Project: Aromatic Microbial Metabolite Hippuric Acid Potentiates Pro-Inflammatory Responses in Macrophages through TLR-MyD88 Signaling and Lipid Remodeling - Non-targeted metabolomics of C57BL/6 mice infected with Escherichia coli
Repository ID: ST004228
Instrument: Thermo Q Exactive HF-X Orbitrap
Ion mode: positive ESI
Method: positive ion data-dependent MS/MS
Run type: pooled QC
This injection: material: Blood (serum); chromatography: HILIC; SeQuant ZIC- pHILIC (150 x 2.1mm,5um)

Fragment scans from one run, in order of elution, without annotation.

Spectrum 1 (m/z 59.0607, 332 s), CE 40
(59.061,100) (53.829,2) (53.065,1)

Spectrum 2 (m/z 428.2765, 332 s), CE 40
(395.965,100) (193.133,92) (304.216,91) (237.839,85)

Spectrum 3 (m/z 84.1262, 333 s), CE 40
(56.050,100)

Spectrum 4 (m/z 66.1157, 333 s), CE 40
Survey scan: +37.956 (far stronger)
(66.116,100) (62.087,2)

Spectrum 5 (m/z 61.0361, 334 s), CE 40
(61.040,100) (50.607,1)

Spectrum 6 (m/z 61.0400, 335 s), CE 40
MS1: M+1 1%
(61.040,100) (57.998,1)

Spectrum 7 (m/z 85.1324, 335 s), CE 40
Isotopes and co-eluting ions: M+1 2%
(68.130,100) (85.132,62) (66.116,48)

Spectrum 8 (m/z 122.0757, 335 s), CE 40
(104.071,100) (95.049,86) (105.062,41) (81.045,40) (56.050,33)

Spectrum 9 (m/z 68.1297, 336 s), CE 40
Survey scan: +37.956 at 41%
(66.116,100) (68.130,4)

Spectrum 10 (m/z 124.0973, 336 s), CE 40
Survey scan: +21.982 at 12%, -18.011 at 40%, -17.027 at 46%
(83.060,100) (107.060,82) (96.082,69) (55.065,68) (51.056,67) (114.845,66) (71.064,62) (91.091,61)

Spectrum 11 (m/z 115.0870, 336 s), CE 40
(115.087,100) (98.060,85) (72.081,54) (55.055,19) (91.935,7)

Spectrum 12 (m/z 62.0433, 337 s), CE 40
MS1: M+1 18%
(62.043,100) (62.037,62)

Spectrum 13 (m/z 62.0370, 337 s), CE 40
(62.043,100) (62.037,64)

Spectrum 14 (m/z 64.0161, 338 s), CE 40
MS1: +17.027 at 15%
(59.917,100) (61.755,97) (59.895,97) (59.757,97) (55.116,95) (59.930,88) (59.483,88) (59.258,88) (58.293,85) (50.501,82) (61.837,82) (51.836,75)

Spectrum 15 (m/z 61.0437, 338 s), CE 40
(61.040,100) (55.893,1) (52.943,1)

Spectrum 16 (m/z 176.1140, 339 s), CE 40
(129.105,100) (111.081,6)

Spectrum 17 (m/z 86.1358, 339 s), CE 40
(71.073,100) (58.066,30) (69.034,13) (82.999,11)

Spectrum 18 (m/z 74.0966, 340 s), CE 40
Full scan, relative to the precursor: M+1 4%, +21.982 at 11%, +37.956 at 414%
(74.097,100) (74.060,4)

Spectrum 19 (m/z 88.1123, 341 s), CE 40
(70.065,100) (88.112,12)

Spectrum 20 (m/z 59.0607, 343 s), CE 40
(59.061,100) (52.999,2)

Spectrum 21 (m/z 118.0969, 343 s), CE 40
(59.073,100) (58.065,80)

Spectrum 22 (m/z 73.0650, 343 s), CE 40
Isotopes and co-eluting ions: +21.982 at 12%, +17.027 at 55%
(73.065,100) (54.011,7)

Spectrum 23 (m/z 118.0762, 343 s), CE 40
(59.073,100) (58.066,76)

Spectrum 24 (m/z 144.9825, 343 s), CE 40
(121.966,100) (139.209,34) (75.849,29) (128.627,27) (87.185,27) (82.789,24)

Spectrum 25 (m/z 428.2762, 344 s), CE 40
(74.677,100) (184.197,100) (82.060,95) (131.884,92) (60.490,87) (82.429,86) (96.152,86) (236.331,85)

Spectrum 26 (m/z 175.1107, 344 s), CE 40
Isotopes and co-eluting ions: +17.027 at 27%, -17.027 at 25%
(129.105,100) (128.102,78) (175.111,9) (110.078,5) (111.081,5) (98.984,5)

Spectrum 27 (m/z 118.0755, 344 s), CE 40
(59.073,100) (58.065,87)

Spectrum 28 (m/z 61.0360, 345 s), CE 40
(61.040,100) (51.993,1)

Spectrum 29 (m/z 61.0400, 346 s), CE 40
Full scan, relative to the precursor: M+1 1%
(61.040,100)

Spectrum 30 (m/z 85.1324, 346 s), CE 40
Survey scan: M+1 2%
(68.130,100) (85.132,64) (66.116,45)

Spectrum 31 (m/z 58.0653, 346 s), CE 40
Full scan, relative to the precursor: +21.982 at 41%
(58.066,100)

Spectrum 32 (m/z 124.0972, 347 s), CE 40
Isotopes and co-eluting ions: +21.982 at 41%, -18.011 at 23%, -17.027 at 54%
(83.060,100) (96.044,51) (55.900,43)

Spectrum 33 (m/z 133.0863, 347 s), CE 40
(105.070,100) (87.100,58) (65.933,36)

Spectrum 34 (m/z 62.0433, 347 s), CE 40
(62.043,100) (62.037,72)

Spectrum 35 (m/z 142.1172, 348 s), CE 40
(113.090,100) (142.116,76)

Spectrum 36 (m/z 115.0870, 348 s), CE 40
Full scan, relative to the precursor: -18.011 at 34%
(115.087,100) (98.060,96) (72.081,56) (55.055,26) (80.058,21) (70.065,16) (69.070,15) (64.001,11) (72.048,11) (60.053,10) (97.965,9)

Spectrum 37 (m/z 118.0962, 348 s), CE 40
(59.073,100) (58.066,75)

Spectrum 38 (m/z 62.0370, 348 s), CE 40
(62.043,100) (62.037,63)

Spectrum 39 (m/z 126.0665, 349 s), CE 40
(126.066,100) (109.040,9)

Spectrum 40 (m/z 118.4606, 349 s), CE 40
(59.073,100) (58.066,96) (95.007,5)
